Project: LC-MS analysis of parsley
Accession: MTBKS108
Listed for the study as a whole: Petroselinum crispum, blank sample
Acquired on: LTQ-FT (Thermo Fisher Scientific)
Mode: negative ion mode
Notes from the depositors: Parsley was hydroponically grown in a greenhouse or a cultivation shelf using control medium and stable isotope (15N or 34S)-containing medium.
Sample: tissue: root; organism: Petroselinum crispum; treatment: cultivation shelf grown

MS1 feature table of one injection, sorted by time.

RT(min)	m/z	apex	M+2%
10.10	1348.941	1.7e4	-
10.10	931.348	1.7e4	-
10.10	1023.822	1.6e4	-
10.10	716.864	1.6e4	70
10.10	1354.025	1.5e4	-
10.10	930.347	1.5e4	-
10.10	671.966	1.5e4	-
10.10	1102.818	1.5e4	-
10.10	1381.899	1.5e4	-
10.10	989.839	1.5e4	-
10.10	530.416	1.4e4	-
10.10	908.841	1.4e4	-
10.10	480.493	1.4e4	-
10.10	158.979	1.3e4	-
10.10	794.860	1.2e4	-
10.10	724.372	1.2e4	-
10.12	630.878	3.1e4	46
10.12	760.875	2.9e4	-
10.12	561.198	2.7e4	-
10.12	563.840	2.3e4	-
10.12	614.197	2.3e4	-
10.12	610.568	2.3e4	-
10.12	675.757	2.1e4	-
10.12	481.136	2.1e4	-
10.12	681.379	2.1e4	-
10.12	744.859	2.1e4	-
10.12	909.842	1.8e4	-
10.12	789.675	1.7e4	-
10.12	796.360	1.6e4	-
10.12	875.356	1.6e4	-
10.12	688.868	1.6e4	-
10.12	904.351	1.5e4	-
10.12	839.854	1.4e4	-
10.12	679.878	1.4e4	-
10.12	802.850	1.3e4	-
10.12	733.877	1.3e4	-
10.12	747.858	1.2e4	-
10.15	402.917	5.7e4	-
10.15	674.888	4.8e4	-
10.15	559.912	3.3e4	-
10.15	1124.128	2.8e4	-
10.15	158.978	2.6e4	-
10.15	288.937	2.6e4	-
10.15	618.894	2.3e4	-
10.15	1127.656	2.3e4	-
10.15	646.893	2.2e4	-
10.15	658.394	2.0e4	-
10.15	851.851	2.0e4	-
10.15	552.768	2.0e4	-
10.15	846.083	2.0e4	-
10.15	817.366	1.9e4	-
10.15	404.915	1.8e4	-
10.15	1125.889	1.8e4	-
10.15	717.882	1.7e4	-
10.15	745.860	1.7e4	-
10.15	959.176	1.6e4	-
10.15	483.076	1.5e4	-
10.15	1343.897	1.5e4	-
10.15	546.411	1.4e4	-
10.15	390.941	1.3e4	-
10.18	602.883	4.6e4	54
10.18	531.873	1.8e4	-
10.18	589.404	1.7e4	-
10.18	895.843	1.6e4	-
10.18	417.893	1.5e4	-
10.18	781.364	1.5e4	-
10.18	303.912	1.2e4	-
10.34	601.020	1.3e4	-
10.38	487.039	2.0e4	-
10.38	373.059	1.7e4	-
10.60	488.756	2.0e4	-
10.60	352.833	1.3e4	-
10.64	368.806	3.0e4	-
10.64	232.883	2.0e4	-
10.64	390.788	1.3e4	-
10.74	454.787	2.3e4	-
10.78	544.705	3.4e4	-
10.78	554.723	3.2e4	-
10.78	712.627	2.6e4	-
10.78	538.749	2.4e4	-
10.78	622.710	2.3e4	-
10.78	728.601	2.3e4	-
10.78	506.749	2.1e4	-
10.78	780.615	2.0e4	-
10.78	880.551	1.8e4	-
10.78	380.843	1.8e4	-
10.78	606.736	1.8e4	-
10.78	618.649	1.8e4	-
10.78	734.557	1.7e4	-
10.78	960.451	1.5e4	-
10.78	714.624	1.5e4	-
10.78	872.530	1.4e4	-
10.81	596.667	2.9e4	-
10.81	802.545	2.9e4	-
10.81	528.731	2.6e4	-
10.81	630.664	2.2e4	-
10.81	562.677	2.2e4	-
10.81	552.745	2.0e4	-
10.81	810.499	1.8e4	-
10.81	338.827	1.7e4	-
10.81	886.506	1.7e4	-
10.81	888.505	1.5e4	-
10.81	954.494	1.5e4	-
10.81	702.609	1.5e4	-
10.81	870.533	1.4e4	-
10.81	720.580	1.4e4	-
10.81	546.703	1.2e4	-
10.81	660.644	1.2e4	-
10.85	522.723	3.8e4	-
10.85	552.756	1.9e4	-
10.85	702.559	1.9e4	-
10.85	808.502	1.7e4	-
10.85	524.721	1.6e4	-
10.85	580.693	1.6e4	-
10.85	878.487	1.6e4	-
10.85	978.423	1.5e4	-
10.85	440.760	1.5e4	-
10.85	490.775	1.3e4	-
10.85	542.738	1.3e4	-
10.85	460.744	1.3e4	-
10.85	1030.387	1.3e4	-
10.85	670.611	1.3e4	-
10.89	612.641	4.1e4	-
10.89	492.722	2.1e4	-
10.89	770.546	2.0e4	-
10.89	602.624	1.5e4	-
10.89	528.680	1.4e4	-
10.89	786.519	1.4e4	-
10.89	772.541	1.4e4	-
10.89	838.481	1.3e4	-
10.89	732.589	1.3e4	-
10.93	400.806	7.1e4	-
10.93	716.564	5.2e4	-
10.93	700.589	5.0e4	-
10.93	406.762	4.9e4	-
10.93	526.712	4.8e4	-
10.93	610.673	4.6e4	-
10.93	504.730	3.7e4	-
10.93	558.711	3.7e4	-
10.93	474.750	3.6e4	-
10.93	564.667	3.3e4	-
10.93	300.871	3.2e4	-
10.93	354.800	3.2e4	-
10.93	232.883	3.1e4	-
10.93	648.628	3.0e4	-
10.93	718.561	3.0e4	-
10.93	680.605	3.0e4	-
10.93	580.641	3.0e4	-
10.93	684.615	2.9e4	-
10.93	662.634	2.7e4	-
10.93	640.653	2.5e4	-
10.93	548.693	2.5e4	-
10.93	436.794	2.5e4	-
10.93	632.654	2.2e4	-
10.93	384.832	2.0e4	-
10.93	458.776	1.9e4	-
10.93	510.738	1.9e4	-
10.93	698.598	1.7e4	-
10.93	754.521	1.7e4	-
10.93	614.638	1.6e4	-
10.93	826.472	1.6e4	-
10.93	724.570	1.6e4	-
10.93	650.625	1.6e4	-
10.93	402.804	1.6e4	-
10.93	318.841	1.5e4	-
10.93	512.705	1.4e4	-
10.93	562.662	1.3e4	-
10.93	832.430	1.2e4	-
10.96	678.608	6.4e4	-
10.96	574.685	6.2e4	-
10.96	664.602	4.0e4	-
10.96	180.921	3.7e4	-
10.96	628.644	3.5e4	-
10.96	702.586	2.6e4	-
10.96	738.546	2.5e4	-
10.96	180.922	2.4e4	-
10.96	614.195	2.2e4	-
10.96	612.670	2.1e4	-
10.96	666.600	2.0e4	-
10.96	576.683	1.9e4	-
10.96	318.843	1.8e4	-
10.96	722.571	1.8e4	-
10.96	646.660	1.6e4	-
10.96	710.607	1.6e4	-
10.96	822.509	1.4e4	-
10.96	754.572	1.4e4	-
10.96	686.614	1.4e4	-
10.96	322.852	1.3e4	-
11.00	264.883	6.3e4	-
11.00	438.762	5.7e4	-
11.00	696.602	3.5e4	-
11.00	422.788	2.9e4	-
11.00	748.563	2.7e4	-
11.00	658.646	2.4e4	-
11.00	680.628	2.3e4	-
11.00	818.519	2.3e4	-
11.00	824.475	2.1e4	-
11.00	718.583	2.1e4	-
11.00	634.623	1.7e4	-
11.00	792.528	1.5e4	-
11.00	406.814	1.5e4	-
11.00	820.517	1.4e4	-
11.00	962.448	1.4e4	-
11.00	712.606	1.2e4	-
11.04	386.800	6.0e4	-
11.04	644.640	5.5e4	-
11.04	560.679	5.2e4	-
11.04	812.563	4.5e4	-
11.04	728.600	4.0e4	-
11.04	712.627	3.9e4	-
11.04	628.667	3.8e4	-
11.04	348.844	3.6e4	-
11.04	522.775	3.4e4	-
11.04	612.692	3.1e4	-
11.04	646.638	3.0e4	-
11.04	796.589	2.8e4	-
11.04	302.839	2.8e4	-
11.04	370.826	2.8e4	-
11.04	696.653	2.5e4	-
11.04	562.677	2.4e4	-
11.04	814.560	2.3e4	-
11.04	730.598	2.2e4	-
11.04	518.092	2.2e4	-
11.04	956.491	1.4e4	-
11.04	804.544	1.4e4	-
11.07	622.710	6.7e4	-
11.07	470.761	6.6e4	-
11.07	722.645	5.5e4	-
11.07	706.671	5.1e4	-
11.07	690.697	4.9e4	-
11.07	606.736	4.4e4	-
11.07	454.787	4.3e4	-
11.07	790.632	4.2e4	-
11.07	724.642	4.0e4	-
11.07	556.721	3.8e4	-
11.07	808.604	3.6e4	-
11.07	858.620	3.5e4	-
11.07	624.708	3.5e4	-
11.07	708.669	3.3e4	-
11.07	640.682	3.3e4	-
11.07	690.960	2.9e4	-
11.07	472.759	2.5e4	-
11.07	792.630	2.5e4	-
11.07	944.579	2.3e4	-
11.07	776.656	1.6e4	-
11.07	438.813	1.5e4	-
11.07	540.745	1.5e4	-
11.07	502.522	1.4e4	-
11.10	806.606	4.9e4	-
11.10	874.594	4.8e4	-
11.10	958.561	4.0e4	-
11.10	614.203	3.5e4	-
11.10	876.592	3.2e4	-
11.10	690.970	3.1e4	-
11.10	942.586	2.8e4	-
11.10	552.777	2.7e4	-
11.10	960.553	2.6e4	-
11.10	976.528	1.9e4	-
11.10	1126.486	1.8e4	-
11.10	1112.509	1.7e4	-
11.10	345.491	1.6e4	-
11.10	1010.572	1.6e4	-
11.10	502.530	1.4e4	-
11.13	364.869	5.1e4	-
11.13	534.790	4.3e4	-
11.13	333.059	4.0e4	-
11.13	686.738	3.3e4	-
11.13	348.896	3.1e4	-
11.13	1022.584	3.1e4	-
11.13	594.867	3.0e4	-
11.13	584.806	2.7e4	-
11.13	298.880	2.7e4	-
11.13	1104.549	2.2e4	-
11.13	584.943	2.0e4	-
11.13	552.788	1.9e4	-
11.13	838.688	1.9e4	-
11.16	852.664	7.1e4	-
11.16	768.702	6.4e4	-
11.16	466.803	6.3e4	-
11.16	516.819	6.0e4	-
11.16	936.625	5.9e4	-
11.16	1020.587	5.4e4	-
11.16	854.662	5.3e4	-
11.16	1036.561	5.1e4	-
11.16	938.624	3.9e4	-
11.16	280.908	3.8e4	-
11.16	510.906	3.5e4	-
11.16	668.767	3.4e4	-
11.16	1120.522	3.2e4	-
11.16	752.728	3.1e4	-
11.16	518.816	3.0e4	-
11.16	836.690	3.0e4	-
11.16	636.724	2.8e4	-
11.16	1106.549	2.3e4	-
11.16	956.594	2.3e4	-
11.16	789.708	2.2e4	-
11.16	450.829	1.9e4	-
11.16	884.708	1.9e4	-
11.16	754.727	1.7e4	-
11.16	872.631	1.5e4	-
11.16	451.073	1.4e4	-
11.20	954.597	6.1e4	-
11.20	786.673	5.8e4	-
11.20	970.572	5.8e4	-
11.20	618.751	5.1e4	-
11.20	1054.533	4.9e4	-
11.20	1038.560	4.9e4	-
11.20	212.920	4.5e4	-
11.20	382.842	4.1e4	-
11.20	1052.535	3.8e4	-
11.20	432.857	3.5e4	-
11.20	1122.522	3.4e4	-
11.20	770.699	3.3e4	-
11.20	920.651	3.3e4	-
11.20	603.003	3.2e4	-
11.20	1004.612	3.0e4	-
11.20	686.964	3.0e4	-
11.20	602.778	3.0e4	-
11.20	720.684	2.3e4	-
11.20	751.682	2.3e4	-
11.20	678.829	2.2e4	-
11.20	1105.511	2.2e4	-
11.20	1006.609	1.8e4	-
11.20	1136.499	1.7e4	-
11.20	792.663	1.5e4	-
11.20	1222.458	1.2e4	-
11.23	748.650	4.8e4	-
11.23	751.779	2.9e4	-
11.23	483.075	2.9e4	-
11.23	1044.521	2.9e4	-
11.23	502.511	2.7e4	-
11.23	368.504	2.6e4	-
11.23	298.880	2.5e4	-
11.23	888.608	2.4e4	-
11.23	1026.546	2.0e4	-
11.23	1144.455	2.0e4	-
11.23	517.348	1.7e4	-
11.27	747.095	6.8e4	-
11.27	790.642	6.6e4	-
11.27	481.137	4.5e4	-
11.27	839.172	3.8e4	-
11.27	668.724	3.8e4	-
11.27	690.706	3.6e4	-
11.27	500.803	3.3e4	-
11.27	518.840	3.3e4	-
11.27	518.093	3.2e4	-
11.27	876.601	3.0e4	-
11.27	520.718	3.0e4	-
11.27	480.174	2.8e4	-
11.27	994.563	2.5e4	-
11.27	394.859	2.2e4	-
11.27	449.944	2.2e4	-
11.27	1129.423	1.8e4	-
11.27	611.609	1.8e4	-
11.27	564.723	1.8e4	-
11.27	516.729	1.6e4	-
11.27	745.546	1.6e4	-
11.27	501.016	1.6e4	-
11.27	957.137	1.5e4	-
11.27	521.095	1.5e4	-
11.27	1118.884	1.4e4	-
11.27	564.280	1.4e4	-
11.30	612.651	7.1e4	-
11.30	1120.627	7.0e4	-
11.30	516.976	7.0e4	-
11.30	1124.128	6.4e4	-
11.30	602.736	6.4e4	-
11.30	942.548	6.2e4	-
11.30	563.838	6.0e4	-
11.30	774.625	5.9e4	-
11.30	690.946	5.6e4	-
11.30	1127.652	5.5e4	-
11.30	706.681	5.1e4	-
11.30	842.612	5.0e4	-
11.30	552.759	5.0e4	-
11.30	1122.376	5.0e4	-
11.30	654.707	4.8e4	-
11.30	673.226	4.8e4	-
11.30	483.724	4.2e4	-
11.30	1125.887	4.1e4	-
11.30	846.079	4.0e4	-
11.30	264.892	4.0e4	-
11.30	570.746	3.7e4	-
11.30	774.667	3.7e4	-
11.30	480.494	3.5e4	-
11.30	758.652	3.4e4	-
11.30	613.696	3.3e4	-
11.30	1381.863	3.2e4	-
11.30	789.651	3.2e4	-
11.30	560.762	3.2e4	-
11.30	519.590	2.7e4	-
11.30	708.679	2.6e4	-
11.30	840.152	2.6e4	-
11.30	450.508	2.6e4	-
11.30	963.545	2.5e4	-
11.30	325.155	2.4e4	-
11.30	519.965	2.2e4	-
11.30	448.542	2.2e4	-
11.30	690.664	2.1e4	-
11.30	520.969	2.1e4	-
